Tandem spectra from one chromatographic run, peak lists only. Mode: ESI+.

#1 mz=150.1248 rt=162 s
#m/z  相対強度
85.965  17.2
90.979  14.5
105.032  14.5
106.059  10.5
107.078  16.6
116.929  10.8
120.079  27.4
134.095  100.0
135.029  20.0
135.104  97.9
136.105  12.6
148.130  11.7
150.124  8.3

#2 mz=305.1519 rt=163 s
#m/z  相対強度
101.997  68.9
103.055  53.3
120.076  41.1
126.144  55.6
127.889  48.9
129.042  54.5
145.015  60.0
147.007  100.0
158.930  55.6
160.073  45.6
168.932  72.2
169.057  64.4
178.921  82.2
181.041  57.8
182.063  52.2
189.077  71.1
190.047  53.3
190.129  38.9
198.911  51.1
199.923  66.7
212.917  64.4
215.080  34.5
218.934  65.6
238.870  40.0
248.011  65.6
255.136  54.5
257.018  71.1
298.057  32.2

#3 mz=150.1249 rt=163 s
#m/z  相対強度
77.930  11.4
93.070  15.1
103.059  11.6
106.061  11.1
107.071  8.8
118.061  10.1
120.083  35.1
121.085  16.7
124.074  11.4
133.086  11.6
134.095  54.1
134.952  19.4
135.104  100.0
135.832  7.3
136.111  22.2

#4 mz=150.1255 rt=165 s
#m/z  相対強度
93.054  8.0
94.067  9.0
107.077  10.8
120.074  6.2
121.085  11.9
124.091  9.7
133.865  9.5
134.097  55.2
135.103  100.0
136.108  11.0
137.109  9.3
150.125  18.3

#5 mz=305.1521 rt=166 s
#m/z  相対強度
114.090  3.9
132.087  5.3
138.056  4.2
143.011  4.0
147.012  4.0
148.011  3.3
153.044  4.5
154.938  4.4
155.067  5.5
163.117  4.2
168.933  4.8
183.039  5.5
187.054  3.9
187.084  3.8
200.886  4.7
202.959  3.3
205.102  4.4
213.033  5.1
217.060  3.3
219.902  3.4
222.982  4.2
234.964  5.5
240.111  2.8
258.078  5.5
261.128  2.7
268.900  3.5
288.899  3.8
305.156  100.0

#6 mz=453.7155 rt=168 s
#m/z  相対強度
127.029  20.8
129.101  14.9
154.043  13.4
156.078  11.3
160.989  13.6
169.065  12.9
177.084  16.5
180.114  12.9
187.142  100.0
187.171  13.9
188.145  11.8
199.074  11.3
216.140  15.9
229.126  12.9
231.098  13.1
240.128  35.2
273.114  11.8
283.132  17.5
285.070  14.4
305.183  13.4
306.176  12.9
321.933  15.4
330.177  13.1
334.968  16.2
372.867  12.6
388.133  24.7
404.053  14.9
421.132  13.4

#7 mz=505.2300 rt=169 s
#m/z  相対強度
112.078  14.8
155.122  11.7
200.137  13.2
229.090  11.0
230.145  10.6
259.097  12.1
262.080  59.9
263.085  11.2
279.111  42.7
280.094  59.2
293.141  14.1
318.880  13.4
321.130  12.6
328.155  10.6
328.981  10.6
337.201  11.2
343.229  10.6
344.188  11.9
351.038  12.6
372.161  10.1
373.144  10.1
390.180  100.0
390.239  14.8
390.826  12.6
401.011  15.9
408.168  15.0
430.851  13.0
438.198  11.7

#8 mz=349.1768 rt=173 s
#m/z  相対強度
120.078  9.4
129.096  4.6
139.031  8.0
140.002  5.1
142.020  3.7
142.973  5.5
145.015  4.5
167.026  6.2
169.132  6.6
187.893  6.3
193.071  5.0
207.051  4.6
216.926  4.8
224.948  5.1
237.927  8.9
240.877  4.2
244.075  6.7
284.126  3.6
289.082  6.3
290.054  5.5
296.194  4.7
305.159  5.1
307.821  4.6
312.099  3.0
329.154  7.6
338.389  4.2
341.239  5.2
349.181  100.0

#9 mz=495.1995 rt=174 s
#m/z  相対強度
102.055  10.8
120.080  52.1
146.059  11.3
166.085  100.0
170.132  10.1
173.092  41.7
174.096  21.5
183.078  14.5
189.105  13.1
197.092  69.7
199.106  14.1
201.088  30.3
207.075  16.6
207.111  67.4
215.102  45.3
216.110  10.4
225.088  70.8
235.108  25.4
243.096  17.2
245.089  10.5
253.119  99.3
254.123  15.4
255.117  12.0
265.079  11.3
312.116  17.2
330.128  13.6
366.165  36.2
413.176  10.4

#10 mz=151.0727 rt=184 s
#m/z  相対強度
91.053  16.5
95.083  13.4
103.059  13.1
105.071  18.4
106.069  16.8
107.047  14.5
107.074  15.9
110.974  10.9
120.084  29.9
121.088  13.4
122.096  14.8
133.089  15.4
134.096  94.7
134.124  5.3
135.043  14.5
135.102  100.0
135.123  27.4
135.851  5.0
136.106  16.8
149.113  10.6

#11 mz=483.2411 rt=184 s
#m/z  相対強度
131.081  94.5
132.086  19.8
175.027  22.1
185.091  56.2
186.095  19.2
191.069  18.5
198.104  22.4
213.085  32.8
227.099  31.8
228.135  100.0
232.185  24.4
274.906  19.5
282.157  19.2
300.982  20.5
312.125  20.5
312.172  44.2
324.150  29.2
353.189  25.3
365.118  18.8
376.326  28.6
378.147  20.1
401.369  21.4
411.258  34.1
426.154  19.2
428.079  23.0
437.234  35.1
451.246  18.5
457.269  19.5

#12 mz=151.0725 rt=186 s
#m/z  相対強度
91.053  16.9
93.074  18.0
106.067  11.7
107.072  17.5
115.055  11.7
116.907  13.1
116.936  12.8
120.081  19.4
120.948  6.0
121.086  15.6
134.098  76.8
134.941  13.1
135.105  100.0
135.939  5.2
136.107  46.7
136.155  4.9

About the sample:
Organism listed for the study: Scleractinia
Acquired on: maXis
Preparation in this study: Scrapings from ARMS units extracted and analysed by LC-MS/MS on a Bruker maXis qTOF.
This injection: material: ARMS unit scrapings; method: maXis qTOF LC-MS; setting: coral reef with pH gradient, Papua New Guinea
Dataset: Papua New Guinea pH gradient ARMS
